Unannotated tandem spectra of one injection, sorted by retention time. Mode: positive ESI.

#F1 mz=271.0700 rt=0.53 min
big peaks: 176.0947; 152.0709
mid-size peaks: 237.0873; 227.0853; 220.0846; 219.0769; 175.0871; 163.0866; 150.0552; 149.0714; 134.0602
small peaks: 225.0881; 219.9671; 209.0744; 208.9969; 172.9525; 166.0744; 140.0706

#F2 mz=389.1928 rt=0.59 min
big peaks: 182.0815; 165.0549; 121.0285
small peaks: 357.0766; 317.1148

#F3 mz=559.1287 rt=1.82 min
big peaks: 559.1273; 541.1176
mid-size peaks: 353.0849
small peaks: 446.1895; 425.1083; 395.0958; 383.3564; 354.9354; 296.1624; 286.3328; 244.8099; 86.8685

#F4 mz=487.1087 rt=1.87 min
big peaks: 441.1055; 327.0753; 309.0645; 237.0285; 219.0179
mid-size peaks: 297.1004; 279.0909; 207.0323; 163.0394; 158.9965; 98.9755
small peaks: 271.0863; 261.0290; 253.0756; 189.0225; 177.0078; 170.9961; 143.0021

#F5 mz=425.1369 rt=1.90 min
big peaks: 425.1332
mid-size peaks: 263.0882
small peaks: 375.8797; 241.2387; 241.1328; 179.0996; 148.0588

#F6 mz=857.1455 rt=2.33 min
big peaks: 427.0346; 403.0347; 385.0236
mid-size peaks: 811.1450; 487.0543; 421.0436; 415.0344; 409.0235; 325.1496

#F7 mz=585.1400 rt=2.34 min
big peaks: 585.1438; 567.1332; 379.1003
mid-size peaks: 451.1237
small peaks: 525.1215

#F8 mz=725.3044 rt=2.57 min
big peaks: 212.0921; 204.0661; 194.0815
mid-size peaks: 357.1448; 333.1438; 325.1189; 319.1319; 301.1184; 283.1082; 182.0818; 172.0399; 166.0869; 152.0710
small peaks: 564.3799; 508.2104; 372.8044; 337.1409; 122.8472

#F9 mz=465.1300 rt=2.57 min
big peaks: 465.1311; 257.1291
mid-size peaks: 303.1194; 286.1081; 285.1246; 258.1126; 163.0394
small peaks: 447.1829; 346.1290; 274.9694; 262.1743; 229.1365; 107.0856; 97.0283; 86.0639; 76.0256

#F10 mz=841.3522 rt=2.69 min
big peaks: 373.1402
mid-size peaks: 341.1141; 313.1192
small peaks: 359.1239; 295.1075; 267.1129; 266.9081; 253.8462; 217.1837; 188.9259; 175.8910; 110.0094

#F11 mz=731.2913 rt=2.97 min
big peaks: 699.2633; 574.2169; 542.1902; 516.2111
mid-size peaks: 731.2894; 514.1946; 498.2012; 484.1838; 483.1774; 470.2047; 455.1807; 389.1107; 367.1287; 351.1314; 339.1336; 180.0634
small peaks: 499.1691; 333.1210

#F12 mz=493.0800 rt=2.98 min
big peaks: 493.0778; 417.0688; 255.0163
mid-size peaks: 272.9822; 261.0951; 243.0840; 196.9748; 179.0083
small peaks: 405.2399; 365.0840; 343.2150; 341.0614; 298.0525; 251.9359; 219.0404; 206.8136; 163.0387; 160.9976

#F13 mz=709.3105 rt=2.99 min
big peaks: 552.2352; 520.2084; 367.1295; 355.1294; 339.1345
mid-size peaks: 627.2426; 492.2123; 488.1816; 354.1241; 335.1021; 166.0869
small peaks: 538.2211; 474.1661; 327.1341; 325.1179; 285.1233; 204.0666; 138.0916

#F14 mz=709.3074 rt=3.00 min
big peaks: 552.2382; 520.2073; 367.1313
mid-size peaks: 627.2509; 488.1808; 355.1273; 339.1335; 335.1060
small peaks: 312.7112; 285.1245; 265.8148; 204.0659; 166.0873; 141.8789; 100.9334

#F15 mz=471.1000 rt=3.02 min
big peaks: 174.9924; 98.9843
mid-size peaks: 251.0003
small peaks: 309.0412; 233.0343; 177.0548; 163.0392; 116.9949; 85.0285

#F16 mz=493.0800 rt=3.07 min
big peaks: 493.0780; 417.0706; 272.9826; 255.0161
mid-size peaks: 261.0950; 243.0840; 196.9742; 179.0082
small peaks: 255.0415; 160.9979; 139.0156; 127.0391; 85.0286

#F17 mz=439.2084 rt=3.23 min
big peaks: 335.1248; 317.1136; 300.1123; 299.1034; 287.1042; 271.1079; 257.0931; 229.0980
mid-size peaks: 318.1214; 305.1145; 304.0817; 289.1191; 281.0920; 272.1156; 258.0761; 256.0852; 245.0919; 243.1129

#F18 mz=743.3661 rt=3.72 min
big peaks: 743.3729; 683.3429; 351.1417
mid-size peaks: 595.2895
small peaks: 699.2966; 317.9965; 281.7046; 268.7234; 251.2260; 177.9684; 79.9787

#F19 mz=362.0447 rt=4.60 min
big peaks: 176.9895; 98.9844
mid-size peaks: 331.0019; 254.9952; 252.9977; 174.9930
small peaks: 264.2160; 249.0580; 234.2578; 165.9365; 83.9150

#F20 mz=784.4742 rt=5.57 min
big peaks: 184.0736
mid-size peaks: 643.4570; 611.4315; 304.2634; 295.1903; 277.1801; 137.0598; 124.9999; 86.0967
small peaks: 320.2227; 249.1844; 231.1752; 203.1800; 185.0775; 135.1170; 111.0442; 93.0699; 81.0703

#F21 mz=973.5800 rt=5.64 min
big peaks: 431.2348; 375.1723; 319.1099; 263.0465
mid-size peaks: 487.3015
small peaks: 402.7529; 81.9081

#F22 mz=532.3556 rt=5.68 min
big peaks: 489.3033; 433.2414; 432.2356; 377.1783; 376.1760; 375.1730; 321.1157; 320.1124
mid-size peaks: 433.1853; 319.1081; 265.0516; 264.0503; 263.0467
small peaks: 473.4170; 185.0845

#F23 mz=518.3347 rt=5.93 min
big peaks: 487.2982; 473.3192; 431.2350; 417.2564; 375.1725; 361.1933; 319.1099; 305.1306
mid-size peaks: 518.3369; 263.0468; 249.0674
small peaks: 204.9899; 123.0228; 93.1248; 90.0651

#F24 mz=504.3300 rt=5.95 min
big peaks: 431.2354; 375.1728; 319.1098; 263.0471
mid-size peaks: 487.2982; 473.3186; 417.2557; 361.1934; 305.1303
small peaks: 249.0674

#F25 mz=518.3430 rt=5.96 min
big peaks: 487.2979; 431.2354; 375.1729; 319.1098
mid-size peaks: 518.3405; 473.3192; 417.2555; 361.1937; 305.1297; 263.0473
small peaks: 487.2271; 249.0678

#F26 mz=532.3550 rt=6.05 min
big peaks: 532.3560; 487.2926; 431.2328; 375.1720; 319.1102
mid-size peaks: 375.2096; 263.0471
small peaks: 458.7789; 445.3700; 319.1446; 283.7878; 274.7449; 157.8268

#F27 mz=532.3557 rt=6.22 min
big peaks: 532.3547; 487.2986; 431.2340; 375.1726; 319.1097; 263.0467
small peaks: 294.9785; 165.0659

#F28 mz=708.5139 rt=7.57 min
big peaks: 663.4540; 607.3920; 551.3276; 495.2669; 439.2047; 383.1412
mid-size peaks: 327.0779
small peaks: 639.5627

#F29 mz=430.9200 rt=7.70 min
big peaks: 226.9520; 158.9644; 90.9768

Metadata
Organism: Cucumis melo
Acquired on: Q Exactive
Study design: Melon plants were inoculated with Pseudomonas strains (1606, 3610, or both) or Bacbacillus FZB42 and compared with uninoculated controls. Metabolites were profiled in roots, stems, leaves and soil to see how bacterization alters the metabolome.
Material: leaf 1
Treatment: Pseudomonas 1606 and 3610 together
Study: bacterized plants
Tags: Bacterized plants
Accession: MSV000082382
